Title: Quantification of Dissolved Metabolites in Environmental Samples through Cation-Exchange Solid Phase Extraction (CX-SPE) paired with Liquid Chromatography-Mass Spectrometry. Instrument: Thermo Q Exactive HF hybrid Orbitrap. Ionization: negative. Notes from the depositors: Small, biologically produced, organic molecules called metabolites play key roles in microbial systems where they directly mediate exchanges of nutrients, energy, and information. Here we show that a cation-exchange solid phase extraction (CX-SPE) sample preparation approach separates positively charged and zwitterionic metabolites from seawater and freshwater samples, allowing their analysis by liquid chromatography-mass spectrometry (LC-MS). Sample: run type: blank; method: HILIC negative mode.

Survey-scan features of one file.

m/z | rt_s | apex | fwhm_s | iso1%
100.960 | 44 | 4.6e4 | 7 | -
61.017 | 46 | 1.2e5 | 7 | -
196.065 | 46 | 9.0e4 | 18 | -
170.996 | 48 | 3.2e5 | 113 | -
139.006 | 49 | 3.9e5 | 123 | -
208.935 | 49 | 8.0e4 | 56 | -
228.205 | 49 | 5.2e4 | 60 | -
61.002 | 50 | 1.2e5 | 7 | -
192.089 | 50 | 4.7e4 | 17 | -
355.099 | 53 | 1.3e5 | 100 | -
339.201 | 53 | 9.7e4 | 47 | -
196.064 | 53 | 9.5e4 | 36 | -
184.109 | 53 | 7.4e4 | 73 | -
239.113 | 53 | 5.4e4 | 71 | -
339.905 | 58 | 5.5e4 | 36 | -
326.188 | 58 | 4.6e4 | 31 | -
154.947 | 59 | 1.2e5 | 74 | -
167.053 | 59 | 1.4e5 | 17 | -
61.002 | 59 | 1.1e5 | 5 | -
210.060 | 64 | 2.3e5 | 21 | -
61.027 | 64 | 6.2e4 | 20 | -
76.987 | 65 | 9.8e4 | 17 | -
68.024 | 65 | 5.1e4 | 12 | -
61.996 | 66 | 2.8e5 | 11 | -
337.332 | 66 | 7.6e4 | 65 | -
212.131 | 66 | 6.3e4 | 8 | -
164.066 | 66 | 5.9e4 | 13 | -
164.057 | 66 | 5.7e4 | 28 | -
227.736 | 66 | 5.3e4 | 8 | -
251.106 | 66 | 5.3e4 | 21 | -
225.090 | 67 | 1.4e5 | 6 | -
169.052 | 67 | 9.7e4 | 19 | -
131.061 | 67 | 4.8e4 | 7 | -
129.091 | 69 | 9.3e4 | 82 | -
178.054 | 69 | 5.1e4 | 22 | -
172.958 | 70 | 2.8e5 | 72 | -
473.284 | 70 | 7.1e4 | 79 | 42
94.004 | 72 | 7.0e4 | 6 | -
61.027 | 72 | 5.5e4 | 13 | -
162.030 | 72 | 5.3e4 | 11 | -
232.084 | 72 | 4.8e4 | 19 | -
66.009 | 73 | 3.6e5 | 6 | -
108.056 | 73 | 2.9e5 | 6 | -
108.019 | 73 | 2.2e5 | 7 | -
69.008 | 73 | 1.3e5 | 8 | -
162.078 | 74 | 3.2e5 | 6 | -
96.056 | 74 | 3.1e5 | 7 | -
135.067 | 74 | 2.9e5 | 6 | -
162.067 | 74 | 2.9e5 | 6 | -
172.062 | 74 | 2.9e5 | 6 | -
146.072 | 74 | 2.7e5 | 6 | -
123.067 | 74 | 2.6e5 | 6 | -
189.078 | 74 | 2.6e5 | 7 | -
116.025 | 74 | 2.6e5 | 6 | -
173.083 | 74 | 2.5e5 | 8 | 10
198.078 | 74 | 2.4e5 | 7 | -
134.072 | 74 | 2.4e5 | 6 | -
161.083 | 74 | 2.0e5 | 6 | -
119.061 | 74 | 1.8e5 | 7 | -
200.094 | 74 | 1.6e5 | 6 | -
184.063 | 74 | 1.6e5 | 6 | -
160.051 | 74 | 1.5e5 | 7 | -
191.094 | 74 | 1.5e5 | 6 | -
174.078 | 74 | 1.5e5 | 6 | -
210.079 | 74 | 1.5e5 | 7 | -
225.090 | 74 | 1.5e5 | 6 | -
161.046 | 74 | 1.3e5 | 6 | -
160.062 | 74 | 1.3e5 | 6 | -
146.035 | 74 | 1.3e5 | 7 | -
158.047 | 74 | 1.2e5 | 6 | -
174.067 | 74 | 1.2e5 | 12 | -
119.024 | 74 | 1.1e5 | 8 | -
95.975 | 74 | 1.0e5 | 91 | -
188.057 | 74 | 9.6e4 | 6 | -
135.031 | 74 | 9.6e4 | 7 | -
204.089 | 74 | 9.6e4 | 19 | -
199.074 | 74 | 9.2e4 | 7 | -
230.105 | 74 | 9.1e4 | 8 | -
95.060 | 74 | 8.8e4 | 13 | -
201.089 | 74 | 8.8e4 | 6 | -
164.046 | 74 | 8.6e4 | 8 | -
211.074 | 74 | 7.4e4 | 8 | -
185.046 | 74 | 7.1e4 | 39 | -
176.057 | 74 | 6.8e4 | 8 | -
255.101 | 74 | 6.7e4 | 15 | -
252.101 | 74 | 6.1e4 | 11 | -
176.094 | 74 | 6.1e4 | 11 | -
138.030 | 74 | 5.7e4 | 14 | -
170.046 | 74 | 5.6e4 | 7 | -
205.073 | 74 | 5.5e4 | 14 | -
178.062 | 74 | 5.5e4 | 21 | -
182.047 | 74 | 5.4e4 | 10 | -
158.035 | 74 | 5.3e4 | 13 | -
226.073 | 74 | 5.3e4 | 8 | -
119.048 | 74 | 4.9e4 | 5 | -
240.101 | 74 | 4.9e4 | 14 | -
90.009 | 75 | 3.8e5 | 6 | -
175.062 | 75 | 3.5e5 | 7 | 7
177.078 | 75 | 3.3e5 | 6 | -
144.056 | 75 | 3.2e5 | 7 | -
